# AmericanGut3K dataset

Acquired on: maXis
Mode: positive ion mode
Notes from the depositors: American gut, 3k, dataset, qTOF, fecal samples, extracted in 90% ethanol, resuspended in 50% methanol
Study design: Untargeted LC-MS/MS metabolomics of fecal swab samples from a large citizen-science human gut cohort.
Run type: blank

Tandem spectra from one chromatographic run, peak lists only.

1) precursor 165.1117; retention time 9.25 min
83.063   0.053
84.045   0.122
124.086   1.000
125.089   0.057
148.087   0.146
163.072   0.062

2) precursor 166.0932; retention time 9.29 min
83.058   0.041
124.046   0.049
124.088   1.000
125.072   0.081
148.088   0.074
150.065   0.046

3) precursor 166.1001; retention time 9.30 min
123.033   0.042
124.087   0.771
125.087   0.119
148.090   0.081
149.071   0.044
150.101   0.034
166.097   1.000

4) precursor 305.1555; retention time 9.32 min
90.977   0.056
145.073   0.062
212.241   0.088
213.239   0.054
227.098   0.070
260.154   0.052
262.838   0.042
305.157   1.000

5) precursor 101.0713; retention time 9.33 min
100.060   0.082
100.075   0.155
101.071   1.000
101.108   0.045

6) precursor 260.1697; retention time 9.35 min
90.972   0.075
133.077   0.030
147.074   0.036
175.065   0.159
176.067   0.021
188.067   0.070
189.074   0.028
195.136   0.057
200.143   0.025
218.162   0.019
219.147   0.034
244.162   0.021
251.809   0.042
260.166   1.000

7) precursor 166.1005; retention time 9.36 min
83.063   0.041
84.045   0.087
124.087   0.938
125.075   0.076
166.098   1.000

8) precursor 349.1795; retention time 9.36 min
160.072   0.078
187.099   0.064
190.052   0.102
190.904   0.064
191.100   0.064
305.130   0.085
314.757   0.102
347.171   0.088
349.184   1.000

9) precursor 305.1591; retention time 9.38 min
109.061   0.278
173.139   0.267
178.098   0.244
182.098   0.244
212.238   1.000
220.100   0.222
286.708   0.222
303.143   0.222
303.312   0.389

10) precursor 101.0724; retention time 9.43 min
100.077   0.166
101.071   1.000
101.110   0.044

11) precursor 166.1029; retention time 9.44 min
84.045   0.072
105.070   0.061
112.070   0.049
123.141   0.056
124.086   1.000
125.070   0.118
125.087   0.077
148.085   0.082

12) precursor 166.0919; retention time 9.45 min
84.048   0.061
124.087   1.000
125.087   0.047
148.084   0.047

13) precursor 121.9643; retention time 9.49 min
79.051   0.110
95.024   0.058
121.966   1.000

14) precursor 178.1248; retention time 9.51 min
119.048   0.136
137.107   0.063
162.099   0.139
178.123   1.000

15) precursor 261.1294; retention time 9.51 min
107.060   0.040
146.060   0.080
147.069   0.051
148.065   0.060
155.083   0.044
163.067   0.053
175.063   0.322
176.070   0.056
177.113   0.045
188.069   0.129
203.073   0.045
231.018   0.076
243.087   0.053
261.132   1.000

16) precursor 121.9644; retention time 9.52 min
105.068   0.284
107.043   0.197
121.964   1.000

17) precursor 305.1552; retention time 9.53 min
87.038   0.050
104.006   0.053
113.057   0.042
152.102   0.069
212.234   0.106
303.136   0.177
303.194   0.045
305.159   1.000

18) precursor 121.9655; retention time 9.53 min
105.070   0.061
121.967   1.000

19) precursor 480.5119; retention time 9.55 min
107.956   0.070
116.995   0.081
148.045   0.063
151.075   0.086
155.075   0.065
195.967   0.084
213.928   0.063
252.100   0.060
270.316   0.099
283.173   0.086
308.136   0.068
311.143   0.185
313.200   0.060
376.307   0.065
432.187   0.063
477.421   0.091
478.480   0.102
480.519   1.000

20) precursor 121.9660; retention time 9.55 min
98.950   0.203
121.967   1.000

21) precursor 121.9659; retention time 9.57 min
95.058   0.200
121.965   1.000

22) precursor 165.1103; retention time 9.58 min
83.060   0.080
110.081   0.056
124.087   1.000
125.075   0.089
148.088   0.110
165.112   0.477

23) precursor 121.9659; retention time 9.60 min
95.057   0.117
96.985   0.076
121.965   1.000

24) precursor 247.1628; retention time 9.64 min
124.087   1.000
165.116   0.143
189.114   0.046
247.165   0.138

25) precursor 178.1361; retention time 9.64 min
91.028   0.120
119.051   1.000
122.095   0.163
147.090   0.152
152.120   0.201
160.085   0.125

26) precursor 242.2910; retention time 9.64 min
85.102   1.000
151.981   0.183
167.107   0.128
184.101   0.140
186.082   0.207
189.906   0.177
191.118   0.134

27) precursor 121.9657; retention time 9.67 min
121.913   0.138
121.964   1.000
122.070   0.414
122.097   0.234

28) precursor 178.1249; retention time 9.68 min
119.046   0.167
122.090   0.053
134.094   0.089
137.104   0.072
178.122   1.000

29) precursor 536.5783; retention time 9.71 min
87.975   0.030
166.097   0.028
282.276   0.152
284.295   0.065
299.305   0.028
306.895   0.028
310.309   0.039
355.035   0.035
398.265   0.033
498.958   0.047
520.511   0.043
533.325   0.041
533.435   0.042
533.570   0.077
534.325   0.030
534.432   0.035
534.558   0.116
536.580   1.000

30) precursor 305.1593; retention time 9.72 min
106.045   0.062
113.056   0.079
118.973   0.058
122.017   0.047
140.075   0.053
212.243   0.049
213.218   0.064
257.995   0.051
260.118   0.055
262.247   0.053
287.147   0.079
289.183   0.053
303.104   0.051
303.139   0.038
303.191   0.053
305.157   1.000

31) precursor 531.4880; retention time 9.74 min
101.070   0.664
137.110   0.212
158.966   0.168
168.033   0.204
177.007   0.204
190.021   0.204
221.117   0.168
226.955   0.219
230.988   0.277
284.295   0.270
322.969   0.226
341.226   0.190
349.270   0.190
455.271   0.233
515.540   0.212
516.533   0.292
529.452   0.489
529.551   1.000

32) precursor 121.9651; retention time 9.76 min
83.060   0.030
96.056   0.040
121.965   1.000

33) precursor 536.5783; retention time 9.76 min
124.088   0.022
270.314   0.023
282.277   0.067
284.295   0.091
295.818   0.024
300.992   0.031
309.282   0.028
376.311   0.031
431.360   0.042
479.323   0.030
520.555   0.025
533.382   0.027
533.498   0.044
533.574   0.054
534.506   0.060
534.545   0.049
534.573   0.038
536.579   1.000

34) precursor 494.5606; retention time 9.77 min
83.083   0.024
90.979   0.042
113.132   0.022
141.040   0.031
157.053   0.025
158.002   0.020
169.035   0.020
187.034   0.031
242.280   0.035
258.892   0.024
293.809   0.023
453.330   0.117
454.330   0.030
455.332   0.024
483.548   0.029
483.882   0.027
492.517   0.087
494.564   1.000

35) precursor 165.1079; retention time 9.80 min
83.058   0.077
84.045   0.108
124.058   0.080
124.087   1.000
125.073   0.072
125.092   0.064
148.087   0.183
149.077   0.052
165.111   0.915

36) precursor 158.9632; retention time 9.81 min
90.976   1.000
91.053   0.044
91.975   0.050
116.053   0.080

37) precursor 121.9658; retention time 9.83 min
103.954   0.029
121.965   1.000

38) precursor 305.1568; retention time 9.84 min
87.976   0.040
90.981   0.058
91.054   0.046
113.062   0.049
117.075   0.064
123.115   0.046
168.039   0.122
212.238   0.046
245.169   0.042
303.127   0.055
305.156   1.000

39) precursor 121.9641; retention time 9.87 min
98.954   0.038
121.966   1.000

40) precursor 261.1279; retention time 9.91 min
90.976   1.000
142.058   0.344
148.091   0.344
175.059   0.623
176.066   0.508
186.106   0.295
192.083   0.328
230.159   0.377
244.084   0.443

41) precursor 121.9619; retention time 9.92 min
98.952   0.027
103.953   0.015
113.896   0.033
121.966   1.000

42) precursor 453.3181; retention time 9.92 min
80.946   0.080
140.058   0.070
149.100   0.080
157.125   0.068
187.036   1.000
188.047   0.145
211.043   0.046
216.933   0.053
218.085   0.046
286.996   0.061
290.068   0.058
311.186   0.080
367.211   0.056
383.002   0.092
407.352   0.063
438.325   0.090
450.399   0.073
451.215   0.075

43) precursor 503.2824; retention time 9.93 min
87.044   0.082
90.976   0.062
169.034   0.076
225.113   0.123
280.267   0.114
312.810   0.082
334.324   0.065
367.795   0.070
404.036   0.067
429.388   0.056
434.957   0.065
457.281   0.200
459.255   0.065
470.395   0.062
488.583   0.065
501.247   0.073
501.336   0.534
503.281   1.000

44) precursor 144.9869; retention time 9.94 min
121.966   1.000
131.961   0.201

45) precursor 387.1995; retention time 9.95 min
80.946   0.075
90.973   0.092
170.032   0.075
183.971   0.061
190.020   0.061
268.963   0.102
280.960   0.082
283.147   0.095
320.855   0.122
341.201   0.139
344.222   0.109
351.261   0.061
367.342   0.065
371.232   0.075
385.260   0.323
385.296   0.320
387.199   1.000

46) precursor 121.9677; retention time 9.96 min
90.933   0.031
121.967   1.000

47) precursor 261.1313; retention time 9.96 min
90.976   0.073
124.043   0.082
125.071   0.079
147.069   0.079
163.126   0.067
175.062   0.176
177.138   0.097
178.114   0.073
189.075   0.055
204.095   0.082
205.121   0.076
243.084   0.082
261.134   1.000

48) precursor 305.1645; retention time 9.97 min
80.947   0.488
91.056   1.000
134.963   0.390
151.009   0.390
168.039   0.634
190.020   0.610
265.125   0.707
274.188   0.829
283.119   0.414

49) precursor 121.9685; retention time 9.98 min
80.936   0.045
83.061   0.051
103.959   0.077
120.077   0.082
121.967   1.000

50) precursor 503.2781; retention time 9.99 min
115.074   0.079
165.093   0.053
168.079   0.072
215.753   0.056
243.938   0.051
245.148   0.063
265.161   0.060
293.296   0.063
333.334   0.060
335.035   0.067
400.242   0.074
457.271   0.128
487.490   0.058
494.197   0.056
500.268   0.074
501.197   0.060
501.342   0.155
503.285   1.000

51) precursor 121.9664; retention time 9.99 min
80.941   0.066
107.061   0.121
120.063   0.109
121.967   1.000

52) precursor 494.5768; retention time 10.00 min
87.044   0.449
149.071   0.385
158.961   0.295
162.994   0.333
165.086   0.474
187.039   1.000
198.935   0.423
232.973   0.359
260.868   0.359
270.322   0.911
284.808   0.333
389.027   0.398
391.885   0.333
428.972   0.321
451.375   0.359
453.323   0.346
455.342   0.577
492.519   0.538

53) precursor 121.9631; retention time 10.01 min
83.059   0.055
90.990   0.039
103.955   0.038
121.965   1.000

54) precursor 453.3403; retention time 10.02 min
90.977   0.036
98.982   0.031
152.041   0.033
177.117   0.028
187.037   0.651
187.078   0.045
188.036   0.041
216.924   0.030
228.267   0.042
261.109   0.028
282.290   0.042
319.227   0.044
378.201   0.028
383.000   0.036
409.333   0.030
412.992   0.027
450.209   0.033
453.336   1.000

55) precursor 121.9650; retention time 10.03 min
98.949   0.048
103.958   0.127
121.966   1.000

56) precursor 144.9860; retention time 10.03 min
121.966   1.000
131.961   0.241

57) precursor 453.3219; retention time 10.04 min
80.945   0.070
99.083   0.058
156.988   0.085
181.949   0.085
184.069   0.064
187.040   1.000
188.036   0.088
203.047   0.100
216.902   0.091
216.928   0.109
217.075   0.070
228.056   0.082
307.224   0.070
430.859   0.067
436.434   0.070
437.383   0.061
451.241   0.112
451.298   0.100

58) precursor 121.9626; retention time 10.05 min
121.063   0.049
121.965   1.000
122.067   0.053
122.096   0.278

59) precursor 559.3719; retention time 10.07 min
87.044   0.929
158.964   0.329
186.889   0.329
194.170   0.357
198.089   0.315
204.136   0.472
207.037   0.386
216.912   0.457
226.946   0.743
256.123   0.372
317.822   0.343
420.987   0.472
515.328   1.000
520.926   0.386
543.558   0.357
556.374   0.672
557.273   0.457
557.511   0.400

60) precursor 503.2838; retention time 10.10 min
123.092   0.078
134.860   0.061
162.997   0.104
170.033   0.061
174.089   0.078
224.113   0.063
235.030   0.051
252.267   0.092
259.084   0.051
334.987   0.068
374.310   0.058
405.202   0.056
409.890   0.078
455.031   0.090
458.463   0.068
475.279   0.053
501.323   0.282
503.281   1.000

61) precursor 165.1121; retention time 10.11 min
83.059   0.081
107.058   0.052
122.069   0.065
123.076   0.078
124.088   1.000
125.078   0.070
126.067   0.060
147.096   0.306
165.113   0.678

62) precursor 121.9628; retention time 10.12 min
103.967   0.046
121.966   1.000

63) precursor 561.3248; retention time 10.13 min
169.000   0.069
190.018   0.081
282.282   0.191
283.280   0.075
310.312   0.096
330.720   0.094
474.291   0.083
479.341   0.066
498.377   0.071
515.330   0.096
525.006   0.073
558.501   0.069
559.085   0.079
559.124   0.116
559.382   0.786
559.455   0.069
559.518   0.674
561.323   1.000

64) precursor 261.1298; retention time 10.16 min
90.975   0.164
175.065   0.098
203.118   0.029
261.132   1.000

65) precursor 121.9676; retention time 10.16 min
103.952   0.034
107.060   0.038
121.966   1.000

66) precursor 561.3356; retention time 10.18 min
118.962   0.079
119.081   0.057
229.121   0.068
240.048   0.060
258.010   0.066
292.154   0.077
299.309   0.072
310.320   0.096
327.171   0.077
458.283   0.072
512.660   0.072
525.516   0.079
558.312   0.079
558.506   0.117
559.324   0.115
559.382   1.000
559.521   0.657
559.577   0.172

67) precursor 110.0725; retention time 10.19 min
108.518   0.506
110.072   1.000

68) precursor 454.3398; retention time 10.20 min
90.975   0.120
148.982   0.142
165.091   0.191
187.035   1.000
188.040   0.148
221.078   0.126
312.933   0.104
313.042   0.142
319.216   0.126
391.959   0.158
411.248   0.120
411.280   0.180
412.988   0.131
449.266   0.104
452.233   0.126
452.321   0.142
452.530   0.180
454.339   0.743

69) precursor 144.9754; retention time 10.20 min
121.965   1.000
131.960   0.201

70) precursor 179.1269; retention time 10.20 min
91.042   0.652
96.046   0.721
119.057   1.000
144.075   0.628
148.084   0.489

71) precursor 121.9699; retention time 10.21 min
103.958   1.000
105.069   0.537
109.017   0.805
119.132   0.512

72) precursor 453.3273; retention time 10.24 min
103.014   0.053
133.092   0.041
187.037   1.000
188.051   0.077
197.196   0.051
206.054   0.068
216.924   0.095
277.945   0.048
386.986   0.046
392.996   0.043
415.240   0.061
442.733   0.044
451.219   0.114

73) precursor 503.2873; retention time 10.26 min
80.947   0.085
166.097   0.085
168.077   0.074
168.991   0.071
185.868   0.094
209.067   0.085
211.905   0.079
280.901   0.105
298.974   0.193
395.151   0.074
437.254   0.088
438.241   0.074
457.275   0.193
500.493   0.074
501.330   0.130
501.380   0.190
501.527   0.085
503.282   1.000

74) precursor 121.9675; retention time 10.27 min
121.074   0.045
121.966   1.000
122.072   0.097
122.094   0.148
